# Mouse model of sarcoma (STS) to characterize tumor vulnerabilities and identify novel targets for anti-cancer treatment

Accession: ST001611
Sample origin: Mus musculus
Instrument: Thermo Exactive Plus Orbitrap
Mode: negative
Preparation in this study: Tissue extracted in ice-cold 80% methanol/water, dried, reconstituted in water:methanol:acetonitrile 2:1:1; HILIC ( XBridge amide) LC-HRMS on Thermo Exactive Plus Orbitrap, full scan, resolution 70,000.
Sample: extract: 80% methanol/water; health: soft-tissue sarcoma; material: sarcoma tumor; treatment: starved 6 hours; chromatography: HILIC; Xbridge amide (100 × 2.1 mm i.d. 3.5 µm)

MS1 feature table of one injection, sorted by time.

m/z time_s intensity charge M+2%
138.942 531 2.8e4 - -
175.996 531 2.5e4 - -
117.004 531 2.4e4 - -
126.905 531 2.3e4 - -
192.018 532 2.5e5 - -
119.017 532 2.0e5 - -
160.949 532 1.9e5 - -
134.047 532 1.8e5 - -
116.960 532 1.8e5 - -
220.887 532 1.6e5 - -
230.914 532 1.4e5 - -
236.918 532 1.3e5 - -
150.947 532 1.0e5 - -
196.983 532 8.5e4 - -
134.926 532 7.3e4 - -
155.059 532 5.9e4 - -
127.001 532 4.4e4 - -
463.978 532 3.0e4 - -
154.069 532 2.8e4 - -
143.021 532 2.7e4 - -
156.067 532 2.3e4 - -
141.023 532 1.8e4 - -
334.839 534 3.2e5 - -
376.907 534 2.8e5 - -
432.816 534 2.5e5 - -
232.903 534 2.3e5 - -
450.845 534 2.1e5 - -
337.092 534 2.1e5 - -
352.868 534 2.0e5 - -
196.926 534 2.0e5 - -
530.792 534 1.6e5 - -
254.891 534 1.6e5 - -
328.891 534 1.5e5 - -
474.883 534 1.4e5 - -
289.995 534 1.4e5 - -
378.865 534 1.4e5 - -
384.996 534 1.2e5 - -
280.888 534 1.1e5 - -
314.906 534 7.2e4 - -
370.947 534 6.7e4 - -
290.935 534 6.6e4 - -
272.970 534 4.6e4 - -
224.166 534 4.5e4 - -
216.994 534 4.3e4 - -
298.899 534 4.2e4 - -
237.989 534 3.7e4 - -
390.911 534 2.3e4 - -
295.907 535 1.8e5 - -
726.749 535 1.6e5 - -
628.772 535 1.3e5 - -
292.924 535 1.3e5 - -
466.813 535 8.2e4 - -
387.973 535 7.9e4 - -
564.791 535 6.8e4 - -
196.945 535 4.3e4 - -
592.812 535 3.8e4 - -
468.924 535 3.3e4 - -
294.921 535 3.3e4 - -
240.992 535 2.7e4 - -
412.907 536 1.9e5 - -
670.839 536 1.7e5 - -
430.855 536 1.6e5 - -
394.896 536 1.5e5 - -
412.958 536 1.1e5 - -
706.783 536 7.8e4 - -
760.748 536 7.7e4 - -
187.002 536 7.0e4 - -
159.973 536 5.9e4 - -
888.747 536 5.2e4 - -
526.833 537 3.3e5 - -
354.925 537 2.6e5 - -
157.012 537 2.2e5 - -
842.760 537 2.1e5 1 -
592.832 537 2.0e5 - -
605.870 537 1.8e5 - -
156.969 537 1.8e5 - -
564.852 537 1.5e5 - -
755.772 537 1.4e5 - -
584.867 537 1.2e5 - -
390.900 537 1.2e5 - -
626.812 537 1.0e5 - -
866.797 537 9.3e4 - -
254.981 537 8.2e4 - -
662.768 537 5.4e4 - -
970.713 537 2.5e4 - -
352.922 538 2.4e5 - -
156.980 538 2.1e5 - -
904.734 538 1.9e5 1 40
450.889 538 1.8e5 - -
912.790 538 1.8e5 1 -
736.304 538 1.3e5 - -
768.819 538 1.3e5 - -
254.954 538 1.1e5 - -
764.788 538 1.0e5 2 -
548.855 538 9.8e4 - -
770.777 538 9.4e4 - -
933.259 538 8.8e4 1 -
688.315 538 8.6e4 - -
314.931 538 8.4e4 - -
804.817 538 8.3e4 - -
